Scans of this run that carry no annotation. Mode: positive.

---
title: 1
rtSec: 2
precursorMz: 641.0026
mz_values: [175.0360, 301.0484, 310.0290, 317.0630, 325.6687, 338.8137, 415.9681, 428.8393, 497.0698, 581.1431, 601.9912, 602.0293, 622.0280]
intensity_values: [30, 28, 27, 26, 37, 26, 28, 34, 26, 27, 83, 100, 25]

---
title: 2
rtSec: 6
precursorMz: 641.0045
mz_values: [210.0366, 325.9815, 373.9670, 391.9852, 393.9018, 448.1757, 503.3584, 602.0251, 603.0350, 605.1846]
intensity_values: [36, 42, 41, 34, 41, 37, 40, 100, 66, 39]

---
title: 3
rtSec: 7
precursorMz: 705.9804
mz_values: [312.1122, 382.4276, 458.0700, 467.0417, 514.9061, 522.7798, 546.7332, 590.2710, 602.0255, 622.0222, 622.0532, 643.9249, 644.0176, 644.0947, 645.0157, 646.0251, 685.8893, 705.9865]
intensity_values: [7, 5, 5, 6, 6, 5, 6, 5, 16, 11, 9, 5, 100, 5, 17, 5, 6, 30]

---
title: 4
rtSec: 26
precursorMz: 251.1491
mz_values: [82.0493, 83.0580, 93.0423, 95.0579, 98.0573, 110.0687, 111.0717, 121.0372, 125.0686, 166.0585, 167.1155, 178.1313, 179.1344, 190.1313, 194.1257, 195.1100, 223.1529, 233.1373, 234.1208, 251.1473]
intensity_values: [2, 4, 7, 5, 4, 100, 6, 2, 10, 6, 20, 41, 5, 4, 4, 75, 8, 3, 6, 20]

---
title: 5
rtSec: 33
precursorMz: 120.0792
mz_values: [77.0367, 91.0527, 92.0548, 93.0684, 94.0663, 102.0428, 103.0522, 103.0838, 104.0545, 117.0559, 118.0632, 120.0785]
intensity_values: [12, 42, 2, 3, 2, 21, 100, 3, 12, 6, 18, 24]

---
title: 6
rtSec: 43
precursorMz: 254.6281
mz_values: [84.0434, 84.0795, 86.0942, 93.0439, 98.0536, 110.0696, 111.0739, 125.0711, 126.0709, 139.0829, 143.1173, 147.1138, 166.0566, 167.1190, 169.0535, 181.1080, 184.0859, 195.1114, 196.1145, 209.1011, 227.1132, 234.1185]
intensity_values: [7, 5, 5, 7, 5, 100, 7, 6, 4, 4, 5, 5, 4, 15, 3, 4, 3, 22, 3, 7, 26, 6]

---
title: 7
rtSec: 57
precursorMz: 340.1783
mz_values: [110.0689, 130.0485, 147.0746, 155.0906, 176.0798, 186.0853, 220.1187, 221.1017, 227.1016, 244.1270, 248.1136, 249.0968, 260.1123, 266.1236, 267.1260, 287.1226, 288.1079, 289.1103, 305.1356, 306.1274, 323.1451, 324.1458]
intensity_values: [100, 14, 13, 55, 8, 10, 6, 17, 17, 17, 18, 37, 13, 63, 12, 13, 49, 7, 42, 11, 49, 8]

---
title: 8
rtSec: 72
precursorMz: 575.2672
mz_values: [129.0630, 133.0591, 171.0753, 197.1258, 198.0863, 199.1039, 215.1378, 216.0974, 225.1226, 226.0817, 227.1014, 241.0810, 243.1317, 244.0913, 245.0930, 328.1116, 345.1388, 355.1260, 356.1075, 373.1328, 374.1393, 486.2190]
intensity_values: [9, 39, 6, 11, 12, 7, 18, 19, 8, 8, 9, 9, 10, 100, 10, 8, 7, 6, 13, 56, 8, 11]

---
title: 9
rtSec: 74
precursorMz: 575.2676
mz_values: [129.0643, 133.0589, 197.1256, 198.0866, 199.0711, 199.1056, 215.1380, 216.0965, 217.1317, 225.1224, 226.0810, 226.1178, 227.1051, 241.0802, 243.1320, 244.0919, 245.0958, 245.1228, 356.1125, 373.1359, 428.2120, 486.2178]
intensity_values: [6, 34, 12, 8, 6, 7, 16, 14, 7, 6, 7, 6, 9, 9, 7, 100, 9, 5, 15, 45, 9, 9]

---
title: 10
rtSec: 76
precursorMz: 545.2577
mz_values: [119.0803, 133.0608, 157.0611, 175.0706, 185.0887, 187.1056, 195.0756, 199.1085, 203.0641, 213.0866, 215.1368, 227.1023, 229.1156, 230.1127, 231.1138, 232.1111, 244.1299, 314.1343, 316.1871, 331.1555, 332.1433, 344.1764]
intensity_values: [6, 4, 4, 4, 4, 4, 4, 8, 8, 14, 23, 8, 4, 100, 11, 4, 5, 3, 9, 5, 7, 7]

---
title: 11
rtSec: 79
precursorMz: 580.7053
mz_values: [102.0515, 129.0995, 130.0475, 147.0751, 156.0978, 183.1122, 185.0529, 199.0714, 201.1211, 202.1255, 211.1417, 227.0629, 229.1147, 245.0747, 254.1109, 256.0894, 262.1012, 264.0965, 282.1073, 330.2020, 444.1698, 555.2094]
intensity_values: [6, 8, 18, 14, 8, 7, 8, 7, 100, 14, 6, 9, 10, 11, 6, 8, 16, 10, 10, 7, 6, 7]

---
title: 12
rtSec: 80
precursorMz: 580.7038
mz_values: [130.0469, 141.1006, 147.0745, 156.0994, 185.0557, 199.0691, 201.1222, 202.1247, 211.1448, 214.0525, 217.0813, 227.0658, 229.1162, 245.0768, 254.1115, 256.0916, 262.1025, 264.0937, 282.1096, 286.1391, 415.1443, 573.2139]
intensity_values: [20, 6, 17, 12, 7, 7, 100, 13, 9, 5, 7, 8, 10, 16, 9, 8, 13, 7, 6, 7, 7, 7]

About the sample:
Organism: Staphylococcus aureus
Mass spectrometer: impact
Sample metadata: method: positive polarity, MS2; time: 1.0 h; medium: CA-MHB; strain: LAC
Data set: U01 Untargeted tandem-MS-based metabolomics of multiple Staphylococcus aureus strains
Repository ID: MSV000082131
